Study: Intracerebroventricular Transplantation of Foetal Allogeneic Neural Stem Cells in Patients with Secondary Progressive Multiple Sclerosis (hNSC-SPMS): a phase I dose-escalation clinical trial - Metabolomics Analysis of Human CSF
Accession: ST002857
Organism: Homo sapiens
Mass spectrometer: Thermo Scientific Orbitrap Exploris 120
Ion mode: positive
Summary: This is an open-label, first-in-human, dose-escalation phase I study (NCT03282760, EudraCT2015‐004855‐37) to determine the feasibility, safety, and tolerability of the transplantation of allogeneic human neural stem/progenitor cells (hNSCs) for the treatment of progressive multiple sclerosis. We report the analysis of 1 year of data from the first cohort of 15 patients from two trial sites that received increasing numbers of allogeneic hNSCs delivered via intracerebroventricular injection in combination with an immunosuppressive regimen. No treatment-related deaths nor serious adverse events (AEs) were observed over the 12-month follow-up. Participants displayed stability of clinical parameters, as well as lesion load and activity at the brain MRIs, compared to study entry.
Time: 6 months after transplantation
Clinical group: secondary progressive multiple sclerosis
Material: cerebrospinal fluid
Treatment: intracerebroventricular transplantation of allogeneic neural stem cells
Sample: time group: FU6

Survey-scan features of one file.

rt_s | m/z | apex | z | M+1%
36 | 112.0558 | 1.1e5 | - | -
36 | 249.9257 | 1.0e5 | - | -
36 | 399.2593 | 8.2e4 | - | -
36 | 98.0531 | 7.7e4 | - | -
36 | 139.5273 | 6.9e5 | - | -
36 | 255.9390 | 3.7e5 | - | -
36 | 156.0506 | 3.1e5 | - | -
36 | 84.9598 | 2.9e5 | - | -
36 | 92.5225 | 2.8e5 | - | -
36 | 99.0337 | 2.2e5 | - | -
36 | 87.0806 | 2.0e5 | - | -
36 | 90.0454 | 1.9e5 | - | -
36 | 128.5197 | 1.9e5 | - | -
36 | 80.5320 | 1.8e5 | - | -
36 | 140.5261 | 1.7e5 | - | -
36 | 92.5411 | 1.6e5 | - | -
36 | 78.0369 | 1.6e5 | - | -
36 | 147.5160 | 1.4e5 | - | -
36 | 136.0081 | 1.4e5 | - | -
36 | 149.5973 | 1.3e5 | - | -
36 | 280.9933 | 1.3e5 | - | -
36 | 273.9496 | 1.1e5 | - | -
36 | 296.9655 | 1.1e5 | - | -
36 | 221.6180 | 9.9e4 | - | -
36 | 93.0337 | 8.1e4 | - | -
36 | 90.0468 | 7.9e4 | - | -
36 | 184.0454 | 7.9e4 | - | -
36 | 97.5338 | 7.8e4 | - | -
36 | 354.0817 | 5.9e4 | - | -
36 | 124.0412 | 7.1e5 | - | -
36 | 103.0544 | 4.7e5 | - | -
36 | 95.5458 | 4.4e5 | - | -
36 | 147.0251 | 4.2e5 | - | -
36 | 97.5517 | 4.1e5 | - | -
36 | 75.0323 | 4.1e5 | - | -
36 | 82.0395 | 3.8e5 | - | -
36 | 280.0630 | 3.6e5 | - | -
36 | 103.5482 | 3.2e5 | - | -
36 | 103.5426 | 2.9e5 | - | -
36 | 98.0346 | 2.9e5 | - | -
36 | 93.0389 | 2.6e5 | - | -
36 | 280.5630 | 2.3e5 | - | -
36 | 282.0309 | 2.2e5 | - | -
36 | 130.5220 | 2.2e5 | - | -
36 | 119.0140 | 2.1e5 | - | -
36 | 245.9948 | 2.0e5 | - | -
36 | 127.0029 | 1.9e5 | - | -
36 | 425.9523 | 1.8e5 | - | -
36 | 287.9593 | 1.8e5 | - | -
36 | 424.9561 | 1.7e5 | - | -
36 | 250.9605 | 1.5e5 | - | -
36 | 161.0295 | 1.4e5 | - | -
36 | 113.0399 | 1.2e5 | - | -
36 | 122.5370 | 1.2e5 | - | -
36 | 140.0557 | 1.2e5 | - | -
36 | 270.9460 | 1.2e5 | - | -
36 | 107.0399 | 1.2e5 | - | -
36 | 232.1727 | 1.2e5 | - | -
36 | 227.9445 | 1.1e5 | - | -
36 | 382.9283 | 9.6e4 | - | -
36 | 339.9671 | 9.1e4 | - | -
36 | 276.9477 | 8.7e4 | - | -
36 | 239.0163 | 8.6e4 | - | -
36 | 86.0437 | 8.5e4 | - | -
36 | 78.5290 | 8.1e4 | - | -
36 | 79.5155 | 7.7e4 | - | -
36 | 104.0346 | 7.4e4 | - | -
36 | 81.0145 | 6.7e4 | - | -
36 | 113.5317 | 6.5e4 | - | -
36 | 85.5459 | 5.8e4 | - | -
36 | 218.9836 | 6.8e5 | 1 | 25
36 | 244.9468 | 6.6e5 | 1 | 15
36 | 168.0506 | 6.3e5 | 1 | 18
36 | 118.0864 | 5.7e5 | - | -
36 | 261.0055 | 5.5e5 | 1 | 20
36 | 284.0215 | 5.1e5 | 1 | 20
36 | 119.0857 | 3.9e5 | - | -
36 | 218.1570 | 3.5e5 | - | -
36 | 156.0142 | 3.0e5 | - | -
36 | 80.0344 | 3.0e5 | - | -
36 | 118.0351 | 2.9e5 | - | -
36 | 134.0450 | 2.6e5 | - | -
36 | 423.9552 | 2.5e5 | - | -
36 | 182.9625 | 2.2e5 | - | -
36 | 148.9769 | 2.1e5 | - | -
36 | 195.0622 | 2.0e5 | - | -
36 | 243.0536 | 2.0e5 | - | -
36 | 103.5608 | 2.0e5 | - | -
36 | 284.0802 | 1.9e5 | - | -
36 | 340.9166 | 1.8e5 | - | -
36 | 165.0509 | 1.8e5 | - | -
36 | 170.0964 | 1.7e5 | - | -
36 | 108.0733 | 1.7e5 | - | -
36 | 471.2079 | 1.4e5 | - | -
36 | 270.0310 | 1.3e5 | - | -
36 | 269.0107 | 1.3e5 | - | -
36 | 243.5536 | 1.3e5 | - | -
36 | 86.9928 | 1.3e5 | - | -
36 | 104.0534 | 1.2e5 | - | -
36 | 231.0351 | 1.2e5 | - | -
